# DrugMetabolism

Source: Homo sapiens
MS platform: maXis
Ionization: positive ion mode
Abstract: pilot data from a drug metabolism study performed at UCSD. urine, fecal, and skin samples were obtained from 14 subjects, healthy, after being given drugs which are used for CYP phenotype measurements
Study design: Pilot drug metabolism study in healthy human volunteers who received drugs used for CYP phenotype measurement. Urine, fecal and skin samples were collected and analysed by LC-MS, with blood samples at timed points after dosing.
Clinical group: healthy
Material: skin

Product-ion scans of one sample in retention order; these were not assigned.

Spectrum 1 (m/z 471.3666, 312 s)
90.0575 ... 1
137.0923 ... 1
142.9368 ... 2
143.1030 ... 3
201.1670 ... 2
203.0137 ... 2
205.1558 ... 1
212.9947 ... 2
259.1473 ... 2
279.1906 ... 2
359.2376 ... 1
437.3433 ... 5
438.3460 ... 1
455.3566 ... 4
457.3744 ... 2
469.3153 ... 3
469.3572 ... 2
471.3650 ... 100

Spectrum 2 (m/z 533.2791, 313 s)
117.0789 ... 1
246.1122 ... 1
249.1465 ... 1
315.2289 ... 1
321.1079 ... 1
365.1342 ... 1
370.2558 ... 1
415.2666 ... 1
433.1591 ... 3
434.1611 ... 1
439.3234 ... 1
478.0210 ... 2
479.2453 ... 1
515.3654 ... 2
530.3618 ... 6
530.4292 ... 2
531.3686 ... 12
533.2808 ... 100

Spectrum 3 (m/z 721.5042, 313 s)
117.0883 ... 1
209.0799 ... 1
247.8251 ... 1
251.1622 ... 1
291.1546 ... 1
307.1626 ... 1
328.1861 ... 1
383.3219 ... 1
409.3752 ... 1
466.3565 ... 1
547.2188 ... 1
703.4835 ... 1
717.9265 ... 1
718.4663 ... 2
719.3361 ... 1
719.4598 ... 3
719.5356 ... 1
721.5084 ... 100

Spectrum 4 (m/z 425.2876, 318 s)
124.0782 ... 1
219.2027 ... 1
255.0544 ... 1
293.2173 ... 1
313.2188 ... 1
423.2832 ... 1
425.2875 ... 100

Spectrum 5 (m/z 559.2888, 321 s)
87.0751 ... 3
107.0781 ... 3
123.0314 ... 2
177.1118 ... 3
186.1571 ... 3
237.1856 ... 3
261.1485 ... 4
296.2080 ... 3
314.2800 ... 4
348.2068 ... 3
385.3499 ... 3
415.2891 ... 3
483.3726 ... 3
513.4084 ... 3
556.4187 ... 6
557.3510 ... 9
557.3864 ... 10
559.2905 ... 100

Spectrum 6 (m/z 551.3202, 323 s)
187.1377 ... 2
219.1379 ... 2
240.1370 ... 2
260.1693 ... 2
263.1622 ... 2
313.1745 ... 1
419.2413 ... 2
421.1759 ... 2
449.2484 ... 2
477.2480 ... 3
478.2433 ... 2
495.2638 ... 2
537.4536 ... 1
548.3973 ... 4
548.6064 ... 1
549.3069 ... 4
549.3709 ... 5
551.3206 ... 100

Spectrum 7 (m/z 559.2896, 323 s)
89.0547 ... 4
133.0892 ... 7
134.0827 ... 3
151.0899 ... 3
206.1900 ... 3
231.1698 ... 3
233.1113 ... 5
262.1582 ... 3
284.2079 ... 3
303.2289 ... 3
479.3871 ... 6
515.2757 ... 4
515.3653 ... 4
546.4565 ... 3
556.4053 ... 6
557.3612 ... 43
557.5508 ... 4
559.2866 ... 100

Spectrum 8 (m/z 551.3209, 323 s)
81.0637 ... 1
151.1425 ... 1
157.0075 ... 2
167.1295 ... 1
177.1194 ... 2
215.1973 ... 1
309.2010 ... 2
449.2560 ... 2
451.2704 ... 2
477.2481 ... 3
493.4116 ... 2
509.3271 ... 1
548.3116 ... 2
548.3735 ... 3
548.5125 ... 1
549.2996 ... 10
549.3771 ... 12
551.3187 ... 100

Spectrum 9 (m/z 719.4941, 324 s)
152.1311 ... 5
195.7978 ... 6
248.1582 ... 4
282.2059 ... 5
347.2582 ... 34
348.2642 ... 17
349.2642 ... 5
395.2749 ... 8
644.4858 ... 5
680.4526 ... 5
715.5009 ... 7
715.9688 ... 5
716.4732 ... 26
716.6907 ... 4
716.9634 ... 44
717.4420 ... 17
717.4944 ... 23
719.4965 ... 100

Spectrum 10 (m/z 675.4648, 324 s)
155.0847 ... 2
225.1148 ... 2
295.2648 ... 4
303.1475 ... 2
321.2364 ... 2
337.1105 ... 4
347.2580 ... 12
348.2562 ... 9
365.1460 ... 5
380.2104 ... 2
555.3094 ... 2
639.0003 ... 2
659.4334 ... 2
671.4752 ... 3
672.4411 ... 3
672.4842 ... 6
673.4614 ... 8
675.4661 ... 100

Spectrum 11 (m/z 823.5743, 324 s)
178.1155 ... 5
221.1199 ... 5
227.1951 ... 5
255.1409 ... 5
365.1374 ... 5
449.3034 ... 4
479.3422 ... 5
495.2708 ... 4
497.3564 ... 16
498.3599 ... 4
513.3621 ... 6
568.7668 ... 4
819.5468 ... 11
820.5674 ... 13
820.6251 ... 6
821.4910 ... 11
821.5499 ... 12
823.5734 ... 100

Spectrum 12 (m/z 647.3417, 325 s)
89.0578 ... 1
175.1285 ... 1
211.0943 ... 1
221.1106 ... 1
250.1085 ... 1
265.1057 ... 1
309.2774 ... 1
337.1092 ... 2
352.2085 ... 1
395.2272 ... 1
527.3939 ... 2
528.3985 ... 1
629.4449 ... 1
644.4224 ... 2
645.3555 ... 1
645.4271 ... 4
645.4603 ... 3
647.3416 ... 100

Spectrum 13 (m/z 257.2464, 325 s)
83.0813 ... 9
85.0955 ... 7
90.0615 ... 4
95.0758 ... 4
97.0609 ... 4
103.0679 ... 6
109.0972 ... 4
110.1003 ... 5
117.0862 ... 5
122.0545 ... 4
123.0950 ... 5
143.1065 ... 9
154.1644 ... 4
173.1482 ... 8
181.1607 ... 4
238.2330 ... 4
255.2254 ... 4
257.2459 ... 100

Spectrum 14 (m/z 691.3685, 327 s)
177.1149 ... 1
181.0845 ... 1
227.2072 ... 1
232.1274 ... 1
290.2104 ... 1
365.2760 ... 1
485.2913 ... 1
571.4208 ... 4
572.4305 ... 1
589.4269 ... 1
619.4356 ... 1
687.5084 ... 1
688.3544 ... 1
688.4073 ... 1
688.4738 ... 3
689.4617 ... 4
689.5261 ... 2
691.3682 ... 100

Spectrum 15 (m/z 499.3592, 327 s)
151.0972 ... 2
220.9965 ... 1
232.8796 ... 1
241.1078 ... 1
296.2581 ... 1
310.1838 ... 1
374.6635 ... 1
415.0500 ... 1
438.2416 ... 1
465.3152 ... 1
479.3570 ... 2
483.6664 ... 1
484.3493 ... 1
486.7911 ... 1
496.3500 ... 3
497.2668 ... 2
497.3618 ... 23
499.3588 ... 100

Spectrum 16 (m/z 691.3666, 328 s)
177.1106 ... 2
207.1458 ... 1
217.1815 ... 1
222.1138 ... 1
245.1481 ... 1
293.1777 ... 1
336.1645 ... 1
367.2794 ... 1
439.3379 ... 1
476.2922 ... 1
571.4203 ... 2
573.3924 ... 1
611.4435 ... 1
635.4759 ... 1
688.4974 ... 2
689.4321 ... 3
689.5110 ... 2
691.3685 ... 100

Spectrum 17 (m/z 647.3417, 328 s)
117.0853 ... 1
175.1329 ... 1
209.1103 ... 1
233.1722 ... 1
234.1789 ... 2
249.1800 ... 2
285.2745 ... 1
337.1012 ... 5
439.3356 ... 1
527.3999 ... 2
528.3918 ... 1
543.3193 ... 1
567.4474 ... 3
568.4486 ... 1
644.4776 ... 3
644.9554 ... 1
645.4474 ... 2
647.3403 ... 100

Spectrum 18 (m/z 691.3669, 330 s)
89.0535 ... 2
133.0800 ... 1
171.1181 ... 1
199.1310 ... 1
309.1301 ... 1
321.2419 ... 1
327.1968 ... 1
337.1029 ... 1
379.1838 ... 1
464.4031 ... 1
498.3355 ... 1
571.4225 ... 3
611.4606 ... 3
620.4166 ... 1
688.4674 ... 3
688.5338 ... 2
689.4572 ... 6
691.3670 ... 100

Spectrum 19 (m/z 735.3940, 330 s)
155.0955 ... 1
159.1427 ... 1
322.2067 ... 1
337.1045 ... 2
343.2498 ... 1
555.7968 ... 1
615.4274 ... 1
615.5038 ... 1
634.4592 ... 2
645.4965 ... 1
655.5004 ... 2
690.6827 ... 1
698.4766 ... 1
731.4948 ... 3
732.5174 ... 5
733.4366 ... 2
733.4919 ... 4
735.3947 ... 100

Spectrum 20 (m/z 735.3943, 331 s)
279.8494 ... 1
307.1527 ... 1
325.2298 ... 2
335.1967 ... 1
337.1018 ... 1
380.7552 ... 1
615.4535 ... 4
616.4579 ... 2
635.4651 ... 3
656.4943 ... 2
731.4521 ... 2
731.5284 ... 5
732.4821 ... 2
732.5406 ... 5
733.4428 ... 2
733.5279 ... 5
733.5878 ... 2
735.3926 ... 100

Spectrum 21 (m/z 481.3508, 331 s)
94.0624 ... 2
113.0924 ... 1
127.0397 ... 1
144.9894 ... 1
149.1324 ... 1
207.1035 ... 2
257.1764 ... 2
264.9278 ... 2
265.2541 ... 2
282.0843 ... 1
311.2823 ... 1
339.3051 ... 1
461.4089 ... 1
478.3600 ... 5
479.2311 ... 2
479.3463 ... 4
479.3691 ... 4
481.3542 ... 100

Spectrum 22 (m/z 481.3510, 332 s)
80.9405 ... 2
124.1263 ... 3
128.0691 ... 2
137.0936 ... 3
161.0435 ... 2
191.1745 ... 3
207.1364 ... 3
215.1445 ... 3
226.9724 ... 2
248.9696 ... 2
286.1808 ... 3
339.2899 ... 3
436.3067 ... 2
461.3521 ... 2
464.3759 ... 3
478.3453 ... 13
479.3542 ... 16
481.3558 ... 100

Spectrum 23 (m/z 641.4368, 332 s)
97.0916 ... 4
117.0774 ... 4
175.1314 ... 7
186.1219 ... 9
191.1827 ... 3
267.1541 ... 3
273.1850 ... 5
305.1547 ... 6
331.2094 ... 4
529.3640 ... 3
612.4406 ... 3
638.4167 ... 6
639.3537 ... 3
639.4131 ... 6
639.4681 ... 10
639.5189 ... 5
639.5811 ... 4
641.4422 ... 100

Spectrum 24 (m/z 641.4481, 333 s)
99.0788 ... 4
135.1173 ... 4
151.0710 ... 6
175.1312 ... 11
259.0078 ... 5
277.1017 ... 6
317.1731 ... 6
349.1968 ... 5
387.2313 ... 5
397.1719 ... 4
505.3339 ... 5
514.2725 ... 5
623.4537 ... 7
638.3812 ... 5
638.4348 ... 8
639.3546 ... 6
639.4345 ... 9
641.4476 ... 100

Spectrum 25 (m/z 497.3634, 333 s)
183.1025 ... 7
244.1779 ... 6
277.2117 ... 6
295.2273 ... 7
379.2514 ... 7
381.2763 ... 100
382.2781 ... 36
395.2898 ... 11
396.2928 ... 8
423.2883 ... 18
424.2951 ... 11
439.3228 ... 32
440.3112 ... 8
465.3374 ... 6
494.3617 ... 10
495.3645 ... 35
495.5815 ... 6
497.3565 ... 84

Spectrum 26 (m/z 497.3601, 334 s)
84.0319 ... 5
177.1017 ... 5
221.1174 ... 6
264.1466 ... 6
381.2780 ... 100
382.2773 ... 28
395.2870 ... 5
396.2947 ... 6
398.3245 ... 5
407.3683 ... 5
423.2898 ... 25
439.3177 ... 29
440.3290 ... 10
463.4005 ... 5
465.3384 ... 6
494.3662 ... 5
495.3571 ... 32
497.3581 ... 84

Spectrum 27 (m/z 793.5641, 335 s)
159.1339 ... 9
184.0711 ... 16
244.1643 ... 12
337.1128 ... 11
353.1779 ... 9
427.3151 ... 10
465.3359 ... 11
466.4098 ... 7
481.3726 ... 9
485.3603 ... 11
491.3019 ... 8
789.5594 ... 20
790.4723 ... 8
790.5620 ... 12
791.3829 ... 11
791.4898 ... 14
791.5710 ... 48
793.5686 ... 100

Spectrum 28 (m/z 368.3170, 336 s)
127.1439 ... 4
137.1181 ... 3
147.1143 ... 4
148.9534 ... 4
151.1094 ... 4
233.2251 ... 4
237.1072 ... 3
238.1469 ... 4
245.2244 ... 4
263.2423 ... 6
309.2857 ... 4
322.2534 ... 3
326.3069 ... 16
327.3059 ... 5
333.3101 ... 7
359.1339 ... 3
366.1417 ... 33
368.3172 ... 100

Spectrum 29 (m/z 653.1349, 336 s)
99.0737 ... 13
108.0835 ... 10
175.1311 ... 12
207.0026 ... 8
215.1446 ... 9
233.1775 ... 7
253.8457 ... 7
278.9907 ... 11
302.2054 ... 11
337.1022 ... 100
338.1113 ... 17
339.1118 ... 7
505.3357 ... 8
521.2474 ... 8
649.4292 ... 7
651.3959 ... 7
651.4458 ... 14
651.5058 ... 17

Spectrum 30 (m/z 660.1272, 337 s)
85.0956 ... 29
99.0734 ... 51
117.0851 ... 44
175.1287 ... 37
186.1228 ... 100
244.1631 ... 46
302.2021 ... 34
306.2012 ... 43
331.2282 ... 36
380.2467 ... 40
389.2618 ... 56
408.2587 ... 36
487.3265 ... 31
505.3375 ... 34
607.4201 ... 31
657.4837 ... 98
658.2574 ... 33
658.4905 ... 72

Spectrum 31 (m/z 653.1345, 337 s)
101.0883 ... 8
115.0710 ... 8
137.1037 ... 20
166.1257 ... 8
175.1283 ... 20
195.1470 ... 6
215.1558 ... 8
224.1660 ... 10
233.1727 ... 12
235.1610 ... 8
273.1935 ... 13
278.9888 ... 12
337.1039 ... 100
338.1074 ... 31
339.1112 ... 8
409.1248 ... 13
447.2889 ... 12
651.4337 ... 15

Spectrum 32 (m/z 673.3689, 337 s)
117.0848 ... 13
175.1141 ... 9
204.1582 ... 9
233.1703 ... 8
253.8547 ... 10
353.2542 ... 8
365.1353 ... 16
477.0679 ... 10
523.4121 ... 13
548.9941 ... 10
655.4727 ... 10
669.4445 ... 10
670.4572 ... 100
670.9562 ... 79
671.1014 ... 9
671.4594 ... 76
671.7565 ... 15
673.3672 ... 92

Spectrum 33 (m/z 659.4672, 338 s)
81.0266 ... 34
117.0878 ... 19
175.1316 ... 22
186.1193 ... 25
215.1434 ... 27
267.1755 ... 24
273.1868 ... 42
291.2209 ... 20
305.1512 ... 20
331.2285 ... 25
389.2547 ... 26
447.2918 ... 34
467.3163 ... 19
505.3367 ... 40
555.3445 ... 23
656.0696 ... 24
656.4888 ... 35
657.4824 ... 100

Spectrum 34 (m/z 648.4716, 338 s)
81.0270 ... 16
99.0755 ... 16
108.0802 ... 44
117.0858 ... 100
137.1028 ... 25
166.1270 ... 20
175.1303 ... 83
176.1384 ... 16
204.1665 ... 13
233.1716 ... 24
337.1034 ... 95
338.1068 ... 23
365.2407 ... 14
419.2889 ... 14
503.3193 ... 14
645.4478 ... 21
646.4696 ... 17
648.4639 ... 14

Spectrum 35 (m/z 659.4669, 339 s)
117.0867 ... 25
157.0962 ... 19
175.1326 ... 37
186.1215 ... 75
215.1384 ... 20
233.1707 ... 33
244.1610 ... 66
248.1656 ... 23
273.1840 ... 46
383.2064 ... 24
389.2599 ... 52
401.2198 ... 36
409.2804 ... 20
447.2941 ... 60
563.3674 ... 31
656.4165 ... 20
657.3781 ... 20
657.4918 ... 100

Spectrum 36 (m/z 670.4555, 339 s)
117.0846 ... 4
169.0136 ... 4
175.1317 ... 11
193.1135 ... 3
195.8034 ... 5
233.1762 ... 6
245.2406 ... 3
302.7134 ... 3
401.2105 ... 4
447.3095 ... 4
667.4561 ... 36
667.7906 ... 27
667.9812 ... 5
668.1255 ... 10
668.4072 ... 4
668.4652 ... 7
668.5125 ... 7
670.4534 ... 100

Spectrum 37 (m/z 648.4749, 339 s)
99.0747 ... 17
108.0809 ... 46
115.0709 ... 34
117.0865 ... 92
137.1032 ... 47
166.1281 ... 26
175.1335 ... 65
176.1336 ... 16
204.1530 ... 36
233.1757 ... 61
291.2085 ... 12
291.2248 ... 12
291.7159 ... 15
337.1059 ... 100
338.1119 ... 17
645.4377 ... 22
645.4788 ... 30
646.4460 ... 19

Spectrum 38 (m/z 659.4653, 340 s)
101.0958 ... 28
117.0873 ... 41
157.1164 ... 22
177.1156 ... 26
186.1218 ... 100
215.1447 ... 73
228.8211 ... 19
233.1784 ... 22
244.1603 ... 34
247.8349 ... 23
273.1796 ... 26
380.2494 ... 30
447.2938 ... 44
496.3266 ... 21
563.3693 ... 25
621.4165 ... 24
656.4319 ... 38
657.4924 ... 61

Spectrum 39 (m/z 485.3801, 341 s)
81.0237 ... 3
117.0862 ... 3
137.0754 ... 3
161.1251 ... 3
167.1073 ... 4
174.9795 ... 2
185.1324 ... 3
195.1178 ... 3
210.1208 ... 4
229.1429 ... 3
230.1462 ... 3
261.2234 ... 3
265.0889 ... 4
294.2145 ... 3
482.3645 ... 17
483.1331 ... 3
483.3510 ... 13
485.3802 ... 100

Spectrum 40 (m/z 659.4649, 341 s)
81.0249 ... 17
101.0941 ... 17
157.0989 ... 22
175.1302 ... 37
185.1102 ... 17
215.1447 ... 38
233.1760 ... 25
244.1619 ... 28
248.1660 ... 18
267.1826 ... 16
305.8636 ... 18
331.2303 ... 18
387.2289 ... 16
447.2970 ... 21
505.3326 ... 29
621.4174 ... 17
656.4796 ... 20
657.4914 ... 100

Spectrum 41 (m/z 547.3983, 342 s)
191.1378 ... 21
207.0981 ... 92
209.1115 ... 21
221.1159 ... 40
227.2408 ... 13
250.1654 ... 30
251.1586 ... 14
282.1397 ... 32
283.1405 ... 23
337.0982 ... 33
385.2570 ... 16
393.2623 ... 16
394.2699 ... 16
524.4077 ... 13
524.9095 ... 14
545.3378 ... 21
545.3896 ... 28
547.4035 ... 100

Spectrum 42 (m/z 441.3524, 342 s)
115.9609 ... 7
123.1052 ... 7
203.1388 ... 8
241.1979 ... 6
253.1509 ... 6
255.2233 ... 7
269.2251 ... 8
287.1954 ... 6
337.1548 ... 6
372.7267 ... 7
383.3444 ... 6
423.3191 ... 13
425.3727 ... 7
426.3528 ... 7
427.3324 ... 7
438.3437 ... 12
439.3373 ... 16
441.3579 ... 100

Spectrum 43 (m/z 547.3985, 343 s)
133.0848 ... 29
177.1087 ... 23
193.1233 ... 22
197.1588 ... 24
207.0955 ... 100
235.1263 ... 30
236.1469 ... 20
243.1508 ... 22
250.1565 ... 20
252.9745 ... 24
282.1431 ... 70
337.1129 ... 29
337.2247 ... 20
383.0518 ... 24
388.2165 ... 21
544.4342 ... 22
545.4017 ... 68
547.3987 ... 78

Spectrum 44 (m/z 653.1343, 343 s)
81.0244 ... 6
108.0793 ... 12
115.0660 ... 10
117.0865 ... 7
137.1032 ... 7
159.1331 ... 6
166.1250 ... 7
175.1302 ... 20
233.1689 ... 12
244.1631 ... 6
337.1052 ... 100
338.1156 ... 17
505.3413 ... 7
563.3676 ... 11
601.4116 ... 6
650.4616 ... 7
651.4510 ... 26
651.5558 ... 10

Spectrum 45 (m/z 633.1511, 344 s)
87.0372 ... 6
109.0955 ... 4
175.1290 ... 6
223.0576 ... 5
225.0585 ... 4
233.1681 ... 4
297.0754 ... 4
300.0664 ... 4
357.0721 ... 10
358.0668 ... 4
361.0215 ... 4
371.0987 ... 7
373.0978 ... 11
445.1194 ... 4
630.4532 ... 5
631.4099 ... 10
631.4687 ... 7
633.1508 ... 100

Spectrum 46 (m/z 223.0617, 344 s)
159.9288 ... 17
166.0458 ... 16
171.9762 ... 21
182.9397 ... 14
200.9696 ... 72
205.0518 ... 19
207.1350 ... 16
210.9838 ... 14
211.0088 ... 12
215.9851 ... 15
223.0604 ... 100

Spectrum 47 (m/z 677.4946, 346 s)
108.0801 ... 20
115.0699 ... 14
117.0868 ... 100
137.1040 ... 54
163.0714 ... 15
166.1296 ... 27
175.1299 ... 65
186.1193 ... 16
192.1329 ... 14
204.1517 ... 35
221.1107 ... 16
233.1757 ... 43
291.2176 ... 33
309.1646 ... 27
337.1027 ... 30
365.1354 ... 93
674.4695 ... 14
675.4518 ... 49

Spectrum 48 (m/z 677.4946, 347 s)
101.0921 ... 21
108.0799 ... 34
117.0847 ... 59
137.1032 ... 34
159.1349 ... 25
166.1260 ... 31
175.1303 ... 85
204.1528 ... 29
233.1737 ... 100
253.1865 ... 22
262.2021 ... 18
291.2165 ... 22
337.1100 ... 31
365.1282 ... 51
367.2656 ... 21
674.4666 ... 38
675.4316 ... 25
675.4700 ... 34

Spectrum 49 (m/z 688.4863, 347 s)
99.0758 ... 9
117.0870 ... 27
157.1004 ... 14
157.1203 ... 17
175.1298 ... 22
186.1213 ... 11
215.1396 ... 14
233.1720 ... 15
244.1662 ... 13
273.1891 ... 9
302.2033 ... 16
313.1980 ... 11
389.2515 ... 10
447.2902 ... 15
505.3318 ... 14
685.4669 ... 17
686.4526 ... 100
686.9501 ... 68

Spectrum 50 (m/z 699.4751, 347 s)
82.0681 ... 3
165.0965 ... 3
166.1231 ... 3
175.1022 ... 3
178.1285 ... 3
187.1097 ... 3
233.1735 ... 3
349.1852 ... 3
358.2791 ... 3
533.5033 ... 3
601.0963 ... 3
637.2078 ... 3
676.3173 ... 3
688.4971 ... 3
697.0080 ... 4
697.4332 ... 3
697.4977 ... 14
699.4777 ... 100

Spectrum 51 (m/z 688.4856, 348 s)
117.0861 ... 28
175.1292 ... 24
186.1217 ... 30
215.1428 ... 41
244.1650 ... 19
273.1913 ... 20
302.2147 ... 14
389.2492 ... 21
447.2918 ... 11
505.3456 ... 21
562.3627 ... 9
563.3796 ... 14
621.4100 ... 11
674.5120 ... 10
685.4810 ... 27
685.5222 ... 10
686.4496 ... 100
686.9518 ... 86

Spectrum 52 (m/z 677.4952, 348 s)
87.0391 ... 19
101.0931 ... 19
108.0828 ... 20
115.0703 ... 33
117.0858 ... 50
137.1054 ... 35
146.1108 ... 14
166.1252 ... 31
175.1297 ... 48
204.1531 ... 36
231.1608 ... 14
233.1749 ... 29
262.1954 ... 29
337.1042 ... 35
365.1343 ... 100
366.1402 ... 15
425.3124 ... 14
675.4634 ... 23

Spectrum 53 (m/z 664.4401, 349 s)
89.0501 ... 10
117.0862 ... 21
133.0824 ... 14
175.1307 ... 15
215.1433 ... 9
322.7082 ... 8
340.2458 ... 7
380.2540 ... 11
409.2659 ... 7
409.7657 ... 8
438.2834 ... 7
554.3682 ... 8
661.4034 ... 12
661.5026 ... 18
661.9433 ... 8
662.4387 ... 22
662.4802 ... 16
664.4390 ... 100

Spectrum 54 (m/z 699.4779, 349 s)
156.1107 ... 4
207.1385 ... 4
244.1605 ... 4
261.1092 ... 4
273.1808 ... 5
294.7053 ... 4
303.2112 ... 4
331.2316 ... 3
337.1097 ... 8
338.2518 ... 3
423.2668 ... 3
641.4955 ... 4
679.4683 ... 4
696.4636 ... 6
696.5394 ... 5
696.9954 ... 6
697.4857 ... 12
699.4799 ... 100

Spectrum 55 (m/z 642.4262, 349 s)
99.0725 ... 4
101.0551 ... 6
101.0910 ... 9
108.0805 ... 18
117.0858 ... 13
133.0820 ... 4
137.1041 ... 7
175.1336 ... 12
204.1607 ... 5
233.1683 ... 4
337.1021 ... 4
369.2280 ... 5
381.3497 ... 4
625.4562 ... 6
639.4493 ... 6
639.9767 ... 4
640.4532 ... 10
642.4235 ... 100

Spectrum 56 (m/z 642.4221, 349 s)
97.0948 ... 16
101.0543 ... 21
108.0802 ... 57
117.0870 ... 100
144.0756 ... 28
170.9653 ... 16
175.1293 ... 61
176.1345 ... 16
183.0941 ... 19
233.1682 ... 20
291.1968 ... 36
317.1789 ... 21
318.1713 ... 17
325.8761 ... 17
639.4529 ... 23
640.3811 ... 18
640.4562 ... 23
640.9109 ... 17

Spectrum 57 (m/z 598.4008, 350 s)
89.0534 ... 5
117.0858 ... 8
124.0806 ... 4
144.0719 ... 9
251.2145 ... 4
265.1633 ... 6
311.2598 ... 5
392.2229 ... 5
515.3997 ... 5
517.5378 ... 4
564.5014 ... 4
579.4586 ... 5
595.4449 ... 7
595.4866 ... 7
595.9332 ... 4
596.4979 ... 13
596.8898 ... 5
598.4023 ... 100

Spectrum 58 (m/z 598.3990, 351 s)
81.0613 ... 4
108.0795 ... 5
187.1519 ... 5
195.1552 ... 5
233.1718 ... 5
283.1684 ... 5
425.3483 ... 5
439.2443 ... 5
539.3056 ... 5
587.8511 ... 5
595.4429 ... 5
595.4885 ... 11
595.5957 ... 6
596.3779 ... 5
596.4260 ... 9
596.4585 ... 9
596.5165 ... 8
598.3967 ... 100

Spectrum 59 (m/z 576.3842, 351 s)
108.0778 ... 5
115.0724 ... 5
157.0986 ... 6
169.1205 ... 5
173.0760 ... 6
199.1270 ... 7
243.1515 ... 6
278.2346 ... 5
299.2727 ... 5
317.1696 ... 5
337.1119 ... 10
365.1272 ... 8
573.3038 ... 5
573.3970 ... 10
573.4431 ... 8
574.4139 ... 14
574.4759 ... 5
576.3853 ... 100

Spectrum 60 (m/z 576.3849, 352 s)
141.1198 ... 7
147.1143 ... 8
166.0844 ... 6
169.1156 ... 8
177.1347 ... 7
195.1719 ... 11
205.0262 ... 6
209.1152 ... 6
279.2303 ... 10
307.0485 ... 7
337.0994 ... 13
345.1093 ... 7
365.1396 ... 8
464.3632 ... 7
531.3118 ... 6
573.3847 ... 11
573.4636 ... 12
576.3845 ... 100
